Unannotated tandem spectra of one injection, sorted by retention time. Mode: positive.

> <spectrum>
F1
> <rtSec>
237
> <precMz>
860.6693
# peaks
133.087(8) 177.112(6) 184.074(16) 341.341(6) 385.367(7)
842.591(39) 843.643(66) 860.669(1000)
END

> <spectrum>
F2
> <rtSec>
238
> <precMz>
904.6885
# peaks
177.111(7) 577.525(9) 603.522(15) 603.547(12) 604.539(50)
605.547(65) 886.568(8) 887.659(34) 887.688(15) 904.691(1000)
END

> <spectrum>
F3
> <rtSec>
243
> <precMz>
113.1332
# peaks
71.063(737) 71.945(124) 85.079(672) 94.989(474) 96.089(1000)
END

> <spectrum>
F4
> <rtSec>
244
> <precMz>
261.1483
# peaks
98.975(1000) 99.977(234) 139.999(286) 141.013(125) 142.036(108)
142.093(150) 159.033(159) 160.000(108) 160.038(127) 201.020(321)
END

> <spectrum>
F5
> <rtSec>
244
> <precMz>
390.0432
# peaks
149.023(1000) 167.032(298) 279.161(214) 311.294(361) 311.312(203)
355.246(784) 355.294(603) 372.324(247) 373.246(210) 373.319(705)
END

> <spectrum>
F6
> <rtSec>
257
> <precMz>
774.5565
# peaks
184.073(114) 615.492(13) 615.518(5) 633.518(11) 756.552(212)
774.560(1000)
END

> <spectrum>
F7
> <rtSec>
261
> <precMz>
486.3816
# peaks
149.060(334) 167.069(333) 195.065(760) 213.075(701) 227.091(369)
325.199(409) 339.218(190) 437.325(243) 469.352(1000) 486.382(964)
END

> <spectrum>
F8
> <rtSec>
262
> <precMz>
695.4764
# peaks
59.064(60) 184.073(202) 219.172(1000) 301.137(50) 417.270(68)
512.453(75) 580.535(787) 583.264(80) 636.451(123) 639.309(42)
END

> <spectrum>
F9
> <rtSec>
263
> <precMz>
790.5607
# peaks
184.073(135) 400.377(14) 605.552(33) 649.500(21) 649.526(12)
688.453(10) 754.519(14) 756.557(99) 772.551(208) 790.552(1000)
END

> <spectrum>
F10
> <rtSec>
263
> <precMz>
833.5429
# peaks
163.111(30) 219.174(135) 524.273(39) 542.290(42) 686.383(61)
704.390(131) 742.438(21) 760.453(81) 816.509(25) 833.544(1000)
END

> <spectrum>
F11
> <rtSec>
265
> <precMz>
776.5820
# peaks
184.073(102) 339.292(7) 599.499(6) 617.515(36) 635.523(14)
758.570(165) 776.578(1000)
END

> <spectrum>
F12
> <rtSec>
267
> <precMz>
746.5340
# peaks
184.071(126) 279.158(11) 391.285(31) 392.288(29) 409.365(27)
587.489(20) 589.352(25) 607.374(21) 728.527(116) 746.534(1000)
END

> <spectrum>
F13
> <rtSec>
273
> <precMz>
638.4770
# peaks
301.140(806) 321.027(38) 339.288(22) 360.323(88) 497.456(22)
582.243(39) 603.539(36) 621.306(1000) 638.477(177)
END

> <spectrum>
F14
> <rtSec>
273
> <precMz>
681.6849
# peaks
343.348(51) 344.350(1000) 621.327(124) 681.688(427)
END

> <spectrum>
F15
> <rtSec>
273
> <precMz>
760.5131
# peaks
184.073(678) 339.294(109) 341.306(106) 437.324(109) 583.472(161)
601.483(341) 601.505(252) 724.524(86) 742.515(1000) 742.559(218)
END

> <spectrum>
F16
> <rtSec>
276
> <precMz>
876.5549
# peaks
59.062(11) 575.500(9) 577.522(136) 603.535(59) 716.439(7)
816.500(8) 818.523(8) 818.604(14) 858.570(27) 876.560(1000)
END

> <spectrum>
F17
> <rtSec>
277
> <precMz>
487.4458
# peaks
59.063(290) 89.123(62) 97.074(63) 97.082(86) 178.998(29)
209.078(127) 301.138(38) 427.247(408) 427.269(272) 487.442(1000)
END

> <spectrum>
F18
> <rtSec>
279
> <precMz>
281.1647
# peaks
121.032(29) 122.034(34) 123.032(36) 149.023(589) 150.027(815)
151.028(1000) 205.087(44) 206.087(70) 207.092(216) 281.168(237)
END

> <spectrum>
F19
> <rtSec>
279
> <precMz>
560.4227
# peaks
88.112(162) 261.222(14) 287.187(132) 301.150(31) 313.273(95)
525.410(121) 525.442(56) 543.420(52) 543.448(31) 560.427(1000)
END

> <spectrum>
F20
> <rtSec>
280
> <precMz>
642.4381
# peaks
119.085(73) 385.290(57) 505.353(155) 512.194(94) 513.204(107)
569.262(150) 624.328(72) 625.325(1000) 625.406(484) 642.447(402)
END

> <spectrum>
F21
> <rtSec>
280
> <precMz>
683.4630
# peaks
336.181(26) 455.126(23) 500.445(122) 510.191(77) 511.198(117)
566.250(42) 567.256(125) 622.312(181) 623.317(1000) 624.434(218)
END

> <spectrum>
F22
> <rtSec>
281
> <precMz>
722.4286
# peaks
101.107(10) 102.128(225) 509.183(17) 565.241(10) 621.312(312)
720.129(9) 722.430(1000)
END

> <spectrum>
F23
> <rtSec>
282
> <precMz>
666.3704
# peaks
335.179(22) 433.153(26) 453.121(26) 509.184(108) 565.245(94)
621.309(958) 666.367(1000)
END

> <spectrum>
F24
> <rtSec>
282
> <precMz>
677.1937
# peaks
125.001(29) 184.072(1000) 185.074(196) 621.274(30) 675.337(70)
END

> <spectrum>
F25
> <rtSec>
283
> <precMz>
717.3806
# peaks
97.077(328) 184.072(125) 558.461(17) 559.327(15) 576.477(34)
699.466(44) 699.496(45) 699.539(55) 699.564(19) 717.380(1000)
END

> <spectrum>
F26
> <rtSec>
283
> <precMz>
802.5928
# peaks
184.073(119) 643.306(10) 643.526(66) 644.299(42) 661.503(15)
661.543(23) 766.511(12) 768.547(14) 784.576(333) 802.587(1000)
END

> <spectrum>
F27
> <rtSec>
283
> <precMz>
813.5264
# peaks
184.070(239) 377.189(242) 536.483(98) 621.315(129) 628.535(195)
643.290(197) 795.494(419) 795.542(192) 796.521(91) 813.520(1000)
END

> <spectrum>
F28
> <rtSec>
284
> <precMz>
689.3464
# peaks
69.046(101) 184.072(35) 296.230(8) 548.483(11) 621.290(13)
629.323(56) 629.349(28) 647.362(6) 687.116(12) 689.352(1000)
END

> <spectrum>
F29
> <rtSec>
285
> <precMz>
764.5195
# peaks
143.155(39) 144.116(15) 184.073(18) 339.292(66) 509.191(18)
565.247(30) 621.315(151) 623.504(484) 704.297(18) 764.528(1000)
END

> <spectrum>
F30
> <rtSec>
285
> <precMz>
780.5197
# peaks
184.074(54) 339.288(19) 621.493(36) 639.501(346) 680.438(17)
719.281(28) 720.283(455) 721.286(16) 762.501(73) 780.528(1000)
END

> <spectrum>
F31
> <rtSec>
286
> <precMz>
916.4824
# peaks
509.188(59) 565.248(112) 621.312(1000) 638.338(326) 916.494(107)
END

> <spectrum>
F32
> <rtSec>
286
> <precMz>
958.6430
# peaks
338.342(675) 509.183(49) 565.257(100) 621.311(983) 958.645(1000)
END

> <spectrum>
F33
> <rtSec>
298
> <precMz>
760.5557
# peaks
184.073(162) 601.519(458) 619.513(61) 702.505(121) 742.539(704)
760.550(1000)
END

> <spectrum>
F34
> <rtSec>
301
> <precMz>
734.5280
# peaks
184.073(249) 339.291(42) 456.317(28) 575.505(190) 593.458(70)
593.515(136) 675.541(73) 676.547(707) 716.519(65) 734.534(1000)
END

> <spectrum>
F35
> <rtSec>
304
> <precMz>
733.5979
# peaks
184.073(251) 675.545(1000) 733.597(194)
END

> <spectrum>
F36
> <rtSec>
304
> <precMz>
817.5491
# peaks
163.112(64) 219.173(203) 364.188(50) 470.226(89) 526.291(131)
632.337(143) 688.396(528) 744.461(289) 800.524(147) 817.551(1000)
END

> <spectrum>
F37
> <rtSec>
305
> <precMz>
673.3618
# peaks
184.070(323) 184.078(726) 395.315(236) 442.275(1000)
END

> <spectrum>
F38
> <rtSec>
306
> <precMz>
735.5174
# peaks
184.073(178) 185.078(42) 576.507(60) 638.450(40) 659.521(30)
676.547(182) 677.547(1000) 697.529(91) 705.519(52) 717.518(47)
END

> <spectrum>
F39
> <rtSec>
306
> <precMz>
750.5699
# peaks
184.074(118) 478.331(16) 496.339(31) 545.441(13) 567.442(69)
691.432(81) 692.498(20) 732.554(9) 748.168(6) 750.560(1000)
END

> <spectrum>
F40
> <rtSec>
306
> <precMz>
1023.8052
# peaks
184.073(263) 514.456(302) 638.439(131) 638.470(168) 675.522(448)
675.557(939) 676.563(58) 678.501(116) 697.522(1000) 1023.813(674)
END

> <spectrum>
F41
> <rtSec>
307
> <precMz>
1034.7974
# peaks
450.310(32) 514.441(27) 514.466(42) 638.448(247) 639.463(37)
678.519(91) 695.998(63) 697.523(1000) 698.519(77) 1031.447(27)
END

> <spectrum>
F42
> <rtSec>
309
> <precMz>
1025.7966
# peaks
184.072(290) 675.545(1000) 676.544(550) 678.504(985) 679.501(188)
697.522(862) 698.536(487) 700.493(375) 700.519(143) 701.462(185)
END

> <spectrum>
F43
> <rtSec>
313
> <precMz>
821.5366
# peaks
184.073(20) 339.290(922) 385.274(535) 649.518(42) 723.535(39)
803.518(59) 821.539(1000)
END

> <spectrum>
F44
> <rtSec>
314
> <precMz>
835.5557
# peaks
219.173(72) 308.124(34) 364.187(127) 493.486(38) 526.293(58)
575.510(46) 582.354(71) 777.590(157) 817.587(65) 835.561(1000)
END

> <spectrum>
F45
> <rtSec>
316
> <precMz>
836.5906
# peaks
184.073(136) 575.505(43) 576.509(209) 704.526(45) 705.528(63)
776.480(32) 778.542(1000) 818.575(36) 836.578(880)
END

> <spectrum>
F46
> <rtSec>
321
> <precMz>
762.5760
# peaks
184.074(156) 704.526(1000) 762.578(231)
END

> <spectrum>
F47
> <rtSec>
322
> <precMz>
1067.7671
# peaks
184.077(53) 544.437(71) 667.464(57) 704.527(631) 705.525(406)
705.583(44) 706.528(59) 726.504(853) 727.505(533) 1067.776(1000)
END

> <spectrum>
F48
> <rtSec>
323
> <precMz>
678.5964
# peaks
125.000(38) 184.073(1000) 185.076(269) 676.402(34)
END

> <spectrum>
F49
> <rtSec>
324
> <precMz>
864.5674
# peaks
363.290(170) 365.305(1000) 385.275(728) 387.292(143) 587.507(247)
806.552(119) 811.531(57) 829.535(102) 846.570(48) 847.550(451)
END

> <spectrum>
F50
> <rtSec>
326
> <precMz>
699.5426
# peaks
146.983(12) 184.075(9) 494.461(10) 494.490(6) 516.478(134)
558.448(13) 640.463(265) 692.521(17) 697.306(7) 699.540(1000)
END

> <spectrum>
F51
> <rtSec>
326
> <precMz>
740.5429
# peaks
184.072(1000) 313.271(480) 599.504(766) 723.513(445) 726.499(684)
727.504(537) 728.497(459) 730.541(613) 731.543(680) 732.543(703)
END

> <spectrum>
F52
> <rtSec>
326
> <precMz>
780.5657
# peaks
184.074(593) 185.076(70) 186.081(33) 385.274(30) 393.301(88)
608.402(30) 639.501(1000) 762.511(28) 778.057(36)
END

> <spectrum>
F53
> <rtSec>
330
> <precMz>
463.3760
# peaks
139.079(117) 165.091(162) 177.091(205) 342.022(105) 417.383(327)
427.355(234) 430.094(147) 445.372(681) 446.120(80) 463.374(1000)
END

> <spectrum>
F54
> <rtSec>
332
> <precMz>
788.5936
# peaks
184.073(145) 730.539(1000) 788.592(206)
END

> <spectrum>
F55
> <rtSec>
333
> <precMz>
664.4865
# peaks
184.074(397) 521.464(98) 522.461(174) 523.463(1000) 549.479(45)
END

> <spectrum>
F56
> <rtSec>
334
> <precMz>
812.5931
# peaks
184.072(90) 339.288(36) 340.293(43) 341.295(24) 625.518(134)
626.524(200) 627.526(1000) 752.519(21) 754.540(592)
END

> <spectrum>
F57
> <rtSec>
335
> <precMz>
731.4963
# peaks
86.098(25) 125.000(60) 184.073(1000) 185.076(386) 495.328(20)
729.209(102)
END

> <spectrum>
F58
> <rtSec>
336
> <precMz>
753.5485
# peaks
146.982(110) 184.073(46) 547.474(37) 548.476(187) 569.455(126)
570.459(763) 693.451(105) 694.453(1000) 751.122(40)
END

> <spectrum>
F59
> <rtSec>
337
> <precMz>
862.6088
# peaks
184.074(101) 538.520(27) 601.518(22) 602.525(156) 677.547(40)
731.537(24) 804.558(1000) 862.597(502)
END

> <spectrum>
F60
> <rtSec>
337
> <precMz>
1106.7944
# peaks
718.537(123) 719.545(142) 730.542(578) 731.539(340) 741.534(135)
752.512(312) 752.538(175) 753.510(166) 780.540(107) 1106.786(1000)
END

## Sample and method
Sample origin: Homo sapiens
Genotype: PNPLA3 wild type overexpression
Strain: HuH-7_Lok
Treatment: BSA-oleate
Dose: 200 µM oleate for 24 h
Material: HuH-7_Lok liver cell line cells
Medium: delipidated serum DMEM
Data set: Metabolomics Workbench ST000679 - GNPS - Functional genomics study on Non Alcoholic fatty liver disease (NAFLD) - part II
